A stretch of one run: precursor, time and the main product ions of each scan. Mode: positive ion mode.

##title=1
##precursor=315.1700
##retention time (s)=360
105.0322=15
119.0674=3
149.0589=36
161.1315=4
175.0114=12
177.0903=36
178.0926=5
279.2264=6
313.1603=3
315.1682=100

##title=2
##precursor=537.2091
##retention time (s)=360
133.1177=11
168.1026=11
181.0401=10
228.1719=11
281.0536=11
340.1565=10
505.3320=10
535.2933=12
535.3219=14
537.2088=100

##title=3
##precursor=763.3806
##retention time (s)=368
146.9806=5
221.0527=5
321.1418=9
365.1338=11
421.2316=100
422.2347=21
457.1724=4
465.2237=23
465.7264=9
466.2274=4

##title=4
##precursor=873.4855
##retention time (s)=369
101.0569=11
111.0435=32
129.0553=8
183.0986=9
201.1112=31
273.1679=25
401.2157=7
473.2765=13
801.4230=9
873.4831=100

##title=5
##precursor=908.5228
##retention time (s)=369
111.0429=47
129.0533=26
201.1118=100
273.1685=67
401.2156=35
473.2742=28
601.3177=27
873.4847=31
891.4960=22
908.5213=98

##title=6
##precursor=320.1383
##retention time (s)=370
105.0350=28
106.0357=15
121.1021=11
177.0928=11
185.0112=16
257.0659=22
264.2409=16
275.0755=27
299.1095=10
320.1372=100

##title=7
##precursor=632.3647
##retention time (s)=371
101.0604=12
111.0426=31
129.0521=14
337.1009=23
337.2035=9
543.2704=9
615.3359=100
616.3371=37
617.3350=10
632.3621=88

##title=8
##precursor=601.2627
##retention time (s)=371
105.0323=6
111.0453=6
201.1097=10
261.1046=11
285.2351=6
337.1062=13
365.1364=14
598.3275=32
599.3284=14
601.2606=100

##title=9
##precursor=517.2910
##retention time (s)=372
111.0429=3
201.1099=1
203.0276=1
245.1349=1
273.1630=1
295.1444=1
313.1618=5
314.1661=1
499.3599=2
517.2881=100

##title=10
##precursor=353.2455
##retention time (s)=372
121.0278=14
123.0176=12
131.1060=73
132.1093=19
181.0508=14
200.1765=11
213.0875=100
222.1173=15
335.2862=15
351.2068=13

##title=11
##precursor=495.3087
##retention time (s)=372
101.0576=8
111.0434=5
183.1014=5
201.1095=5
247.0715=5
265.0828=5
273.1680=100
274.1714=20
337.1385=9
477.2986=19

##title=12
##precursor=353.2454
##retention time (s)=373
107.0722=9
131.1059=100
149.0224=9
181.0611=13
213.0875=58
274.0485=9
277.0914=9
292.2622=10
351.2549=13
353.2426=37

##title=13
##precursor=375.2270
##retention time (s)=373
171.0983=2
177.0893=2
235.0692=18
245.1228=2
253.9879=2
263.2414=2
293.0343=2
297.2385=4
335.1241=3
375.2254=100

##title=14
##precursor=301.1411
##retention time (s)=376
105.0336=6
123.0431=1
177.0902=22
178.0941=4
245.0767=1
246.0816=1
281.0480=3
299.0591=3
299.2508=2
301.1406=100

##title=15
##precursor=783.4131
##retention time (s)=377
149.0173=8
151.1069=11
227.1348=8
325.2029=9
369.1638=9
413.1219=8
495.2465=9
641.3059=13
672.3637=9
783.4147=100

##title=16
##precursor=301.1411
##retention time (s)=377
177.0908=11
178.0961=2
190.9961=2
192.0023=2
209.0105=2
263.0435=2
266.9981=4
281.0517=7
299.0618=13
301.1395=100

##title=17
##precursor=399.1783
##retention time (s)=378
105.0317=4
106.0346=1
177.0900=11
178.0956=1
179.1065=1
262.1221=1
277.1398=2
379.2824=1
397.2808=1
399.1769=100

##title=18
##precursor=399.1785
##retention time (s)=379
105.0329=54
151.0952=9
159.0780=7
177.0898=100
178.0928=10
235.1467=7
277.1412=8
278.1490=11
319.2806=8
399.1765=62

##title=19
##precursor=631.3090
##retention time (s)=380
105.0310=4
119.0490=2
177.0929=2
192.1107=3
319.2267=3
337.1035=14
365.1331=2
392.2107=2
403.2313=2
631.3071=100

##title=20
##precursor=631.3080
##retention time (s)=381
119.0457=24
141.1159=9
319.2207=16
321.1104=13
335.1186=41
337.1003=22
368.1940=9
629.2915=10
629.3806=10
631.3064=100

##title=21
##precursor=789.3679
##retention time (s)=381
105.0341=13
145.1043=8
278.8979=8
345.1259=8
375.2199=8
441.2047=9
451.2144=9
467.2214=10
668.3210=8
789.3667=100

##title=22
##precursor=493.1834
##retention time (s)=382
105.0337=3
141.1135=4
149.0571=9
177.0932=2
178.0935=4
241.2112=3
371.1512=2
477.2824=2
491.1978=3
493.1812=100

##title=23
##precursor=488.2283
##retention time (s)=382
105.0321=34
106.0337=7
123.0445=14
149.0585=73
150.0610=11
177.0893=45
178.0946=17
277.0052=11
349.1654=16
488.2318=100

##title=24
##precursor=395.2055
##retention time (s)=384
101.0583=9
105.0320=34
131.1045=9
177.0897=100
178.0925=30
201.1134=9
273.1745=13
281.0535=33
377.1945=11
393.1815=33

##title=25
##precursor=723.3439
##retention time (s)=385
177.0892=53
201.1099=39
365.1344=27
367.2458=41
375.2268=35
377.1954=43
379.1489=100
401.2169=43
529.2556=22
577.2999=36

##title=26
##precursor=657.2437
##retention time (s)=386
105.0328=18
106.0359=5
123.0426=6
177.0903=14
178.0917=6
281.0548=2
365.1244=3
378.1961=3
417.1848=2
657.2436=100

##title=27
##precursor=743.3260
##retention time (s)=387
105.0322=7
111.0438=6
177.0891=7
199.0991=4
367.1362=4
481.3495=4
600.2782=3
729.5417=5
741.4003=4
743.3243=100

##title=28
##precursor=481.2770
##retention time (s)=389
105.0318=12
143.1059=30
177.0898=34
178.0945=11
283.1780=19
463.3603=15
465.3727=13
466.3762=16
479.2729=15
481.2721=100

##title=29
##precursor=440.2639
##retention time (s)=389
105.0319=21
153.1225=8
155.0679=13
177.0898=100
178.0950=26
229.1377=8
301.2023=12
302.2034=10
309.0804=8
349.1645=23

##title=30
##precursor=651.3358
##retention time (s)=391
133.0845=4
337.1028=11
365.1248=2
630.3570=2
631.3492=3
632.3577=3
648.3854=3
648.9280=4
649.4418=4
651.3333=100

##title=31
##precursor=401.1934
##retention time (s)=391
177.0903=3
179.0921=2
180.9866=2
195.1398=2
250.9930=2
261.1067=2
345.1336=3
399.1828=2
399.3079=22
401.1922=100

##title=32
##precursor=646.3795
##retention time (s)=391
101.0583=24
111.0425=25
133.0835=11
177.0933=11
201.1113=15
215.1278=14
547.3487=11
629.3523=100
630.3535=30
646.3799=98

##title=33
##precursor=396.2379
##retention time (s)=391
101.0594=7
105.0326=30
111.0433=7
177.0898=100
178.0939=21
185.1166=5
195.1220=19
257.1693=20
377.3258=27
378.3203=8

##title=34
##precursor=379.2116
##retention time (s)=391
105.0319=24
129.0501=8
177.0892=100
178.0941=10
195.1226=16
257.1726=10
270.2178=13
321.1012=9
341.2133=10
341.2663=9

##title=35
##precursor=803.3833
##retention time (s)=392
105.0327=16
163.0745=14
177.0916=8
201.1106=4
539.4067=7
577.3047=7
611.3085=5
681.3462=5
789.3786=4
803.3786=100

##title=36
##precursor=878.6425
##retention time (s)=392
115.0793=4
147.1183=4
149.0586=4
171.1242=4
182.1063=6
541.2209=5
763.3674=4
861.6075=9
862.6100=8
878.6427=100

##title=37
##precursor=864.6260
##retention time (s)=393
133.0845=12
189.1269=8
228.1380=8
229.1520=9
347.2628=8
454.3797=8
795.5354=8
847.6043=11
861.5053=8
864.6272=100

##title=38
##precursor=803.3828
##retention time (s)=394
105.0315=9
163.0751=11
177.0883=9
259.1558=5
337.1053=5
345.1303=7
441.2067=8
481.2401=6
545.2313=13
803.3792=100

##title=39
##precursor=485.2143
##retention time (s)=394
105.0322=14
163.0746=34
177.0885=14
177.1068=12
283.1747=13
431.3234=9
465.3799=25
466.3816=9
482.4056=10
485.2114=100

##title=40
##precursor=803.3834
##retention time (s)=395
105.0327=6
177.0887=6
345.1293=4
381.2498=5
481.2373=5
482.2453=5
577.3035=6
682.3378=5
799.4229=5
803.3779=100

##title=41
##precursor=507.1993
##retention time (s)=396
105.0322=10
133.0847=4
163.0730=7
164.0768=2
177.1105=4
199.1244=3
221.1381=3
327.2003=2
385.1579=3
507.1980=100

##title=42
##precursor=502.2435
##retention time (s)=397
105.0334=38
141.1129=11
163.0746=100
164.0782=16
177.0897=41
221.1381=11
363.1775=38
460.2225=13
472.2928=11
472.7919=15

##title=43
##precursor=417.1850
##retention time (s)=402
105.0318=9
106.0334=2
111.0438=4
177.0907=8
201.1103=2
257.0672=8
273.1676=2
275.0797=15
385.1194=4
417.1846=100

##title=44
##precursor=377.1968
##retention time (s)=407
105.0326=13
111.0429=3
129.0542=2
177.0901=28
178.0941=3
183.1005=3
195.1219=5
201.1127=2
255.1577=3
377.1954=100

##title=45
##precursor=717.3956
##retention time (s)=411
101.0578=3
183.1000=4
201.1105=9
351.2517=4
421.2038=3
475.2760=6
495.2559=13
513.2659=12
514.2670=5
717.3936=100

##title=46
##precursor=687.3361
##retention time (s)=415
105.0306=2
143.1049=6
177.0884=4
178.0942=2
377.1939=3
388.2429=3
503.3158=2
546.2559=2
683.3802=2
687.3335=100

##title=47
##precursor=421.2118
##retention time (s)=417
105.0328=7
106.0368=2
123.0420=2
133.0850=2
177.0888=12
240.1441=1
281.0550=8
282.0622=3
402.2240=2
421.2101=100

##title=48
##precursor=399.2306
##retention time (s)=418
105.0328=30
123.0422=3
177.0902=100
178.0935=14
179.0968=1
207.1816=1
396.2796=1
397.2845=1

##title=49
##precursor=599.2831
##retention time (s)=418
105.0309=9
133.0849=15
177.0885=7
255.1682=7
255.2302=7
379.1949=7
401.2110=7
541.2575=9
581.4267=9
599.2806=100

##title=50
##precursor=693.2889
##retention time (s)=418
105.0313=8
149.0573=15
150.0612=7
177.0906=4
184.0698=6
251.0439=3
350.1628=3
351.1691=3
690.2999=5
693.2872=100

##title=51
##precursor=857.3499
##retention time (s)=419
105.0332=25
111.0437=5
123.0407=9
177.0898=24
178.0953=6
281.0501=5
421.2177=6
493.2673=5
599.2809=6
857.3488=100

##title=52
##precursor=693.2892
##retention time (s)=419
149.0594=7
155.0682=6
177.0892=10
184.0736=8
227.1327=7
251.0431=9
345.1319=8
355.2812=9
395.2690=11
693.2861=100

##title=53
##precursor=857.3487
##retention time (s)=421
105.0323=16
123.0419=8
143.1068=8
177.0911=20
377.1970=17
399.1740=20
417.1901=32
418.1920=10
471.2954=7
857.3462=100

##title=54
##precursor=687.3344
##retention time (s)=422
105.0327=40
177.0903=100
345.2257=47
377.1952=55
378.1975=28
417.2100=25
549.2679=43
684.3929=62
685.3965=31
687.3340=55

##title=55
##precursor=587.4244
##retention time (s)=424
133.0838=10
177.0896=15
232.1290=5
333.1856=5
377.1962=11
571.3031=12
578.9090=19
579.4125=7
581.3868=8
587.4215=100

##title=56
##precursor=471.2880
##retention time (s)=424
105.0322=27
106.0352=5
123.0429=6
154.1229=4
177.0898=100
178.0951=15
195.0976=4
231.1184=5
241.0611=4
242.0633=4

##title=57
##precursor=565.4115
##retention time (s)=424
133.0864=14
273.1686=9
327.2526=10
545.3590=15
556.8954=25
557.3982=11
557.8947=8
559.3715=14
563.3926=9
565.4086=100

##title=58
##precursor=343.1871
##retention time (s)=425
105.0330=36
106.0317=8
126.1040=6
162.0995=6
163.0750=100
164.0757=11
201.0287=6
307.2579=6
327.0747=14
343.1867=21

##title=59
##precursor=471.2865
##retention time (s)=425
105.0325=48
123.0433=12
175.1502=6
177.0894=100
178.0955=28
179.0952=7
195.1048=6
277.1807=6
381.2165=7
423.3350=6

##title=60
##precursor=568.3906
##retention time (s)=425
133.0848=20
441.2093=26
556.8922=28
557.3932=24
557.8962=21
559.3740=18
559.8785=16
565.4083=100
565.9137=74
566.4124=53

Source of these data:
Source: Homo sapiens
Instrument: maXis
Material: skin swab
Data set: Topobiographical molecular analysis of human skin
